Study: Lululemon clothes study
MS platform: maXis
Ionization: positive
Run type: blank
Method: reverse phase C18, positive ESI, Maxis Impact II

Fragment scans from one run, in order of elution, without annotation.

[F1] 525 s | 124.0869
ProductMz  Intensity
123.0947  45
123.9648  119
124.0639  47
124.0855  1000

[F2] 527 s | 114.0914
ProductMz  Intensity
96.0798  270
114.0915  1000

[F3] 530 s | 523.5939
ProductMz  Intensity
99.0444  853
141.0842  736
173.1543  794
190.9007  706
192.9123  765
192.9316  529
233.1844  647
251.2413  883
264.2530  588
267.1551  353
269.3110  942
270.9442  500
272.1355  441
273.3129  588
277.1487  794
283.1518  588
298.3464  1000
301.2152  824
308.8321  471
337.1098  677
339.1826  647
357.1288  588
371.2123  441
519.9966  353
520.5601  500
521.1234  559
521.5690  736
522.0467  588

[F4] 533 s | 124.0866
ProductMz  Intensity
123.0725  30
123.0932  139
124.0384  35
124.0871  1000

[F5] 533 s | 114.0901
ProductMz  Intensity
114.0912  1000
114.2624  59

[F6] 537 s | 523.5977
ProductMz  Intensity
95.0869  215
109.1041  127
190.9019  168
210.1219  161
231.1207  134
233.1080  195
253.2177  148
267.1590  181
270.3181  235
271.3144  127
287.7508  81
288.7178  201
290.8264  141
296.3233  235
298.3494  168
335.2143  174
375.9346  174
378.2510  107
383.2015  161
386.9962  121
427.2879  161
504.4509  114
517.2338  101
517.7502  114
520.8135  87
521.5818  67
521.9913  107
523.5975  1000

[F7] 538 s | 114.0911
ProductMz  Intensity
95.0850  153
114.0909  1000

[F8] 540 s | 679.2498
ProductMz  Intensity
116.1132  193
117.0766  119
117.0934  176
157.1204  136
225.1561  165
231.1873  188
239.1611  125
267.1221  114
288.0685  114
289.2933  142
290.8230  125
307.2483  125
337.1051  352
363.1751  210
363.2473  125
365.0562  125
365.1327  1000
365.2579  131
377.2486  205
383.1509  188
407.2986  131
411.4811  153
429.2786  176
489.8162  142
501.3783  119
612.4385  182
637.1927  199
637.6844  176

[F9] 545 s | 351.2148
ProductMz  Intensity
109.0754  256
149.1031  231
155.0882  182
195.1263  240
231.1398  149
235.1689  215
236.8914  248
291.1910  182
332.1997  190
335.2737  174
349.1968  141
351.2200  1000

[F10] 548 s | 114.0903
ProductMz  Intensity
113.0713  233
113.1051  264
114.0909  1000

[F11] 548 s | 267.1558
ProductMz  Intensity
90.9785  163
97.1155  163
99.0761  252
156.0739  143
207.1421  129
209.1159  116
214.1568  224
249.1437  150
249.7599  150
267.1550  1000

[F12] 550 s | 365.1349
ProductMz  Intensity
125.1297  154
151.0960  105
155.1076  123
207.0962  130
219.0632  154
251.1749  136
279.1346  216
285.2769  173
329.8292  148
349.2058  179
350.2747  111
363.2097  105
363.2362  117
365.1323  1000
